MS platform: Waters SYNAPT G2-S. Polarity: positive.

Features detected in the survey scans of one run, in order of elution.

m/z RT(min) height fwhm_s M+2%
448.254 18.59 2.1e2 2 -
477.264 18.59 1.5e2 1 -
150.111 18.60 1.8e2 3 -
139.123 18.60 2.8e2 2 -
325.211 18.60 1.8e2 1 -
171.149 18.60 2.5e2 4 -
279.092 18.60 2.1e2 1 -
331.213 18.61 2.5e2 3 -
125.108 18.62 1.6e2 4 -
199.179 18.62 1.6e2 2 -
157.974 18.63 1.5e2 2 -
514.300 18.63 1.5e2 2 -
240.231 18.63 2.3e2 1 -
492.277 18.63 1.8e2 3 -
279.094 18.63 1.8e2 2 -
374.315 18.64 1.5e2 2 -
291.140 18.65 2.2e2 1 -
129.103 18.65 2.4e2 1 -
477.262 18.65 1.3e2 2 -
342.721 18.66 2.1e2 2 -
492.279 18.67 2.0e2 1 -
139.123 18.67 1.9e2 3 -
240.231 18.68 2.3e2 2 -
205.163 18.68 1.7e2 2 -
331.216 18.68 1.6e2 2 -
244.642 18.68 1.4e2 1 -
279.091 18.68 2.1e2 3 -
448.252 18.69 2.4e2 5 -
167.154 18.70 2.5e2 3 -
421.236 18.70 1.6e2 2 -
432.205 18.71 1.5e2 1 -
171.148 18.71 2.4e2 4 -
279.092 18.71 1.8e2 2 -
59.061 18.71 1.3e2 5 -
514.297 18.72 1.3e2 2 -
150.113 18.72 1.7e2 2 -
171.113 18.72 1.5e2 2 -
142.035 18.77 1.4e2 3 -
447.266 18.77 2.0e2 2 -
171.151 18.77 2.0e2 4 -
129.102 18.77 2.3e2 2 -
279.093 18.77 2.1e2 3 -
175.625 18.77 1.6e2 3 -
147.010 18.78 1.4e2 5 -
199.181 18.78 1.4e2 2 -
421.237 18.78 1.5e2 1 -
171.112 18.79 1.6e2 3 -
374.315 18.80 1.4e2 5 -
492.279 18.80 1.9e2 2 -
448.254 18.81 1.8e2 4 -
104.992 18.81 1.4e2 1 -
156.077 18.81 1.4e2 4 -
446.261 18.83 2.8e2 1 -
205.163 18.83 2.0e2 1 -
175.625 18.84 1.7e2 2 -
477.262 18.84 1.5e2 2 -
492.283 18.85 1.8e2 1 -
256.963 18.86 2.5e2 1 -
167.154 18.86 2.2e2 3 -
180.979 18.86 1.9e2 1 -
301.285 18.86 1.5e2 4 -
199.180 18.86 1.6e2 3 -
129.102 18.87 2.4e2 1 -
170.128 18.87 3.0e2 2 -
447.270 18.87 2.1e2 1 -
150.112 18.87 2.0e2 2 -
194.117 18.88 1.7e2 1 -
325.212 18.90 1.8e2 5 -
139.124 18.90 3.0e2 1 -
171.111 18.91 1.5e2 2 -
167.155 18.92 2.2e2 1 -
492.282 18.92 1.8e2 2 -
374.314 18.92 1.7e2 2 -
448.258 18.92 1.6e2 2 -
240.232 18.92 2.2e2 1 -
59.061 18.92 1.6e2 1 -
347.163 18.93 1.5e2 2 -
175.625 18.94 1.4e2 1 -
150.112 18.94 1.9e2 1 -
331.214 18.94 2.3e2 1 -
448.249 18.94 1.4e2 5 -
194.117 18.95 1.9e2 2 -
171.152 18.95 1.5e2 3 -
171.110 18.99 1.9e2 1 -
492.274 18.99 1.6e2 1 -
279.093 19.00 2.4e2 4 -
514.290 19.00 2.0e2 2 -
301.282 19.01 2.5e2 1 -
124.024 19.01 1.3e2 2 -
125.107 19.01 1.3e2 2 -
171.149 19.02 2.3e2 5 -
192.160 19.02 1.4e2 1 -
229.050 19.03 1.7e2 1 -
331.711 19.03 1.4e2 1 -
513.309 19.03 1.6e2 3 -
447.271 19.03 2.1e2 4 -
331.216 19.03 1.5e2 2 -
558.318 19.04 1.8e2 1 -
279.095 19.04 1.4e2 1 -
492.280 19.05 1.7e2 2 -
59.060 19.05 1.5e2 1 -
279.093 19.08 2.7e2 1 -
156.076 19.08 1.7e2 2 -
325.213 19.09 1.6e2 4 -
175.625 19.10 1.6e2 2 -
262.984 19.10 1.4e2 1 -
158.012 19.12 3.0e2 3 -
150.113 19.12 1.6e2 1 -
492.279 19.12 1.4e2 3 -
194.116 19.12 1.4e2 1 -
448.252 19.12 1.5e2 2 -
301.284 19.13 1.7e2 4 -
374.318 19.14 1.4e2 2 -
331.213 19.14 2.6e2 6 -
129.103 19.14 2.0e2 1 -
325.215 19.14 1.5e2 1 -
491.282 19.16 2.5e2 1 -
256.964 19.16 1.6e2 2 -
301.287 19.16 2.3e2 2 -
175.625 19.16 1.6e2 2 -
192.159 19.17 1.6e2 1 -
240.230 19.17 2.2e2 5 -
139.123 19.22 2.4e2 2 -
194.117 19.23 2.3e2 2 -
171.113 19.23 2.1e2 4 -
256.964 19.23 1.3e2 3 -
301.284 19.24 2.7e2 2 -
129.101 19.24 1.6e2 1 -
125.107 19.24 1.9e2 1 -
331.215 19.25 1.6e2 1 -
167.153 19.25 1.8e2 2 -
229.053 19.26 1.6e2 2 -
230.248 19.26 1.5e2 3 -
558.320 19.26 1.4e2 2 -
492.277 19.26 1.6e2 2 -
274.178 19.27 1.5e2 2 -
199.180 19.27 1.5e2 3 -
167.155 19.28 3.0e2 3 -
240.233 19.28 1.5e2 3 -
129.103 19.29 2.4e2 2 -
171.148 19.30 2.4e2 2 -
448.253 19.30 1.7e2 2 -
447.269 19.30 1.4e2 4 -
153.140 19.30 1.9e2 1 -
171.150 19.31 1.8e2 1 -
240.230 19.31 1.3e2 2 -
279.092 19.32 1.9e2 3 -
463.248 19.32 1.4e2 4 -
125.107 19.32 1.4e2 1 -
240.233 19.33 2.4e2 3 -
124.025 19.33 1.5e2 2 -
175.625 19.34 1.7e2 2 -
447.256 19.35 3.1e2 2 -
158.013 19.35 2.8e2 2 -
256.967 19.35 1.6e2 2 -
240.230 19.35 1.3e2 2 -
308.708 19.36 2.2e2 2 -
194.118 19.36 1.8e2 2 -
150.113 19.36 1.5e2 11 -
171.149 19.36 2.2e2 4 -
331.214 19.37 2.3e2 1 -
167.154 19.38 2.3e2 1 -
156.077 19.38 1.6e2 1 -
256.964 19.39 2.5e2 5 -
129.102 19.39 1.5e2 3 -
447.255 19.39 3.0e2 3 -
301.284 19.39 2.4e2 1 -
125.107 19.39 1.7e2 3 -
104.070 19.39 1.6e2 3 -
491.271 19.43 2.4e2 3 -
156.077 19.43 1.5e2 2 -
157.974 19.43 1.4e2 4 -
446.271 19.44 2.5e2 1 -
279.093 19.45 2.0e2 2 -
205.162 19.46 1.9e2 1 -
240.231 19.46 2.0e2 4 -
492.282 19.46 1.4e2 2 -
167.155 19.47 2.4e2 1 -
421.229 19.47 1.6e2 1 -
129.102 19.47 2.1e2 2 -
331.213 19.47 3.1e2 2 -
229.051 19.47 1.5e2 1 -
291.142 19.48 1.6e2 2 -
244.643 19.48 1.5e2 2 -
139.123 19.49 2.1e2 3 -
199.180 19.49 1.4e2 2 -
180.979 19.49 1.4e2 1 -
175.626 19.49 1.4e2 2 -
342.723 19.50 1.7e2 2 -
59.061 19.50 1.4e2 2 -
194.118 19.51 2.0e2 3 -
104.994 19.52 1.4e2 2 -
256.962 19.52 2.4e2 2 -
513.309 19.53 1.6e2 1 -
59.061 19.53 1.4e2 2 -
171.149 19.54 3.1e2 1 -
150.113 19.54 2.1e2 1 -
279.093 19.54 1.8e2 1 -
244.645 19.54 1.6e2 2 -
477.260 19.54 1.5e2 3 -
447.244 19.54 1.4e2 2 -
125.108 19.55 1.6e2 2 -
153.139 19.55 1.4e2 1 -
170.129 19.56 3.1e2 2 -
447.273 19.56 1.3e2 3 -
240.231 19.58 2.6e2 1 -
463.247 19.58 1.5e2 2 -
513.309 19.59 2.1e2 2 -
157.974 19.59 1.5e2 7 -
495.232 19.60 2.3e2 1 -
492.279 19.60 2.2e2 1 -
331.214 19.61 2.7e2 3 -
171.151 19.61 2.8e2 3 -
194.117 19.61 1.6e2 6 -
156.077 19.62 1.5e2 2 -
229.051 19.62 1.3e2 3 -
187.128 19.65 1.4e2 3 -
448.254 19.66 2.2e2 9 -
205.160 19.66 1.4e2 2 -
373.319 19.66 2.5e2 2 -
125.107 19.66 1.5e2 5 -
331.214 19.67 2.9e2 1 -
147.010 19.67 1.4e2 2 -
301.284 19.68 2.5e2 1 -
124.087 19.68 1.5e2 1 -
157.975 19.68 1.5e2 2 -
279.093 19.69 2.0e2 2 -
111.091 19.69 2.0e2 2 -
129.103 19.71 2.0e2 2 -
167.157 19.72 2.2e2 2 -
139.124 19.73 2.4e2 1 -
175.627 19.73 1.8e2 2 -
256.963 19.73 1.8e2 4 -
325.209 19.73 1.4e2 2 -
240.232 19.74 2.7e2 2 -
291.133 19.75 2.0e2 2 -
150.113 19.76 1.6e2 1 -
448.257 19.77 2.3e2 2 -
194.117 19.77 1.5e2 2 -
170.129 19.78 3.0e2 2 -
301.283 19.78 2.3e2 3 -
492.279 19.80 2.5e2 1 -
447.269 19.81 1.4e2 1 -
171.113 19.81 1.7e2 4 -
59.061 19.82 1.7e2 1 -
279.091 19.82 2.4e2 5 -
256.966 19.83 1.6e2 4 -
167.155 19.83 2.5e2 3 -
157.974 19.87 1.6e2 3 -
229.049 19.87 1.5e2 1 -
331.217 19.89 1.9e2 1 -
301.284 19.89 1.7e2 1 -
150.112 19.89 1.7e2 4 -
513.314 19.89 1.7e2 2 -
157.975 19.90 1.3e2 2 -
342.720 19.90 1.3e2 4 -
111.093 19.90 2.4e2 1 -
388.177 19.91 1.4e2 2 -
256.966 19.91 2.2e2 1 -
171.149 19.92 2.6e2 4 -
129.102 19.93 2.4e2 2 -
842.685 19.93 1.8e2 2 -
194.117 19.94 2.4e2 2 -
205.163 19.95 1.7e2 4 -
447.267 19.95 1.7e2 4 -
147.012 19.95 1.6e2 2 -
448.255 19.95 1.6e2 7 -
279.093 19.96 2.2e2 2 -
374.313 19.96 1.6e2 1 -
446.263 19.96 2.6e2 2 -
139.124 19.97 2.7e2 1 -
492.285 19.97 1.6e2 2 -
331.212 19.97 2.1e2 1 -
495.230 19.97 1.5e2 1 -
104.992 19.97 1.4e2 1 -
194.119 19.99 1.5e2 2 -
495.231 20.00 1.8e2 1 -
331.213 20.00 2.5e2 3 -
157.975 20.02 1.3e2 4 -
256.965 20.02 1.8e2 1 -
139.123 20.02 3.1e2 1 -
338.966 20.03 1.6e2 1 -
492.281 20.03 1.9e2 2 -
187.127 20.04 1.6e2 5 -
301.286 20.04 1.7e2 8 -
256.964 20.04 1.9e2 3 -
447.266 20.05 1.7e2 2 -
171.113 20.06 1.5e2 5 -
279.093 20.10 2.1e2 2 -
59.061 20.10 1.6e2 2 -
492.282 20.11 1.9e2 5 -
513.311 20.11 2.0e2 5 -
514.293 20.11 1.8e2 2 -
331.214 20.13 3.0e2 2 -
156.076 20.13 1.5e2 2 -
240.233 20.13 2.4e2 2 -
325.212 20.14 1.7e2 2 -
150.112 20.14 1.5e2 3 -
199.182 20.15 2.2e2 1 -
125.107 20.16 1.9e2 2 -
256.962 20.16 1.8e2 2 -
448.257 20.16 1.5e2 4 -
279.093 20.17 2.7e2 1 -
157.976 20.17 1.5e2 1 -
301.280 20.17 1.4e2 1 -
171.112 20.17 1.6e2 4 -
139.123 20.18 2.1e2 2 -
240.232 20.20 1.8e2 2 -
388.178 20.20 1.4e2 1 -
448.255 20.21 1.4e2 2 -
301.284 20.22 2.7e2 1 -
139.123 20.23 2.2e2 2 -
448.249 20.23 1.4e2 2 -
331.213 20.23 2.1e2 7 -
205.162 20.24 2.2e2 2 -
167.155 20.24 2.8e2 1 -
325.212 20.24 2.2e2 3 -
194.119 20.24 1.4e2 1 -
158.012 20.25 2.5e2 2 -
256.964 20.25 1.7e2 3 -
513.311 20.25 1.4e2 2 -
171.150 20.25 2.8e2 2 -
167.152 20.25 1.5e2 1 -
147.010 20.27 1.8e2 5 -
279.094 20.27 1.6e2 3 -
59.061 20.27 1.6e2 2 -
477.260 20.27 1.5e2 3 -
446.268 20.28 2.8e2 4 -
448.255 20.31 2.7e2 3 -
301.286 20.31 1.8e2 1 -
256.964 20.32 2.0e2 1 -
150.112 20.32 1.6e2 8 -
279.094 20.33 2.1e2 1 -
240.232 20.33 2.6e2 2 -
492.281 20.34 1.6e2 5 -
301.284 20.35 1.9e2 3 -
157.975 20.35 1.7e2 2 -
331.214 20.35 2.8e2 1 -
59.061 20.35 1.6e2 2 -
279.094 20.36 2.5e2 2 -
205.165 20.36 1.4e2 2 -
171.148 20.36 2.5e2 3 -
194.118 20.36 2.1e2 7 -
147.011 20.37 1.6e2 2 -
170.129 20.38 3.0e2 2 -
495.227 20.38 2.1e2 2 -
477.259 20.38 1.4e2 2 -
325.209 20.39 1.7e2 1 -
256.965 20.40 1.7e2 1 -
129.102 20.40 1.8e2 3 -
492.280 20.41 2.6e2 1 -
99.978 20.41 1.5e2 1 -
139.122 20.42 2.2e2 1 -
171.112 20.43 2.3e2 2 -
229.050 20.43 1.6e2 1 -
167.152 20.44 1.3e2 2 -
279.092 20.44 2.0e2 2 -
125.107 20.45 1.8e2 1 -
421.237 20.45 1.7e2 5 -
448.253 20.46 1.6e2 3 -
447.268 20.46 3.1e2 1 -
240.230 20.47 2.3e2 4 -
492.284 20.47 1.5e2 3 -
171.112 20.48 2.2e2 2 -
256.964 20.48 2.3e2 7 -
139.122 20.48 2.0e2 5 -
331.213 20.49 1.6e2 4 -
513.308 20.49 1.3e2 3 -
205.162 20.54 1.4e2 2 -
463.245 20.54 1.4e2 2 -
495.232 20.55 1.9e2 1 -
240.234 20.55 1.9e2 2 -
477.265 20.56 2.0e2 1 -
331.210 20.56 1.6e2 1 -
279.094 20.56 2.6e2 1 -
157.974 20.57 1.8e2 1 -
495.227 20.57 1.5e2 4 -
230.247 20.57 1.4e2 3 -
301.284 20.57 1.9e2 2 -
513.307 20.57 1.3e2 1 -
199.180 20.58 1.8e2 1 -
331.212 20.58 1.6e2 1 -
150.112 20.59 2.1e2 1 -
125.107 20.59 1.6e2 2 -
374.317 20.59 1.5e2 2 -
205.164 20.60 1.5e2 2 -
279.091 20.60 1.4e2 5 -
240.232 20.61 1.5e2 1 -
171.113 20.61 1.9e2 2 -
279.096 20.62 1.4e2 2 -
448.263 20.63 1.4e2 1 -
301.284 20.63 2.5e2 1 -
59.061 20.64 1.9e2 2 -
331.214 20.64 1.9e2 2 -
139.125 20.64 1.6e2 2 -
477.260 20.65 1.6e2 1 -
240.231 20.65 1.9e2 3 -
199.181 20.65 1.4e2 1 -
514.293 20.66 1.4e2 2 -
492.276 20.67 2.2e2 2 -
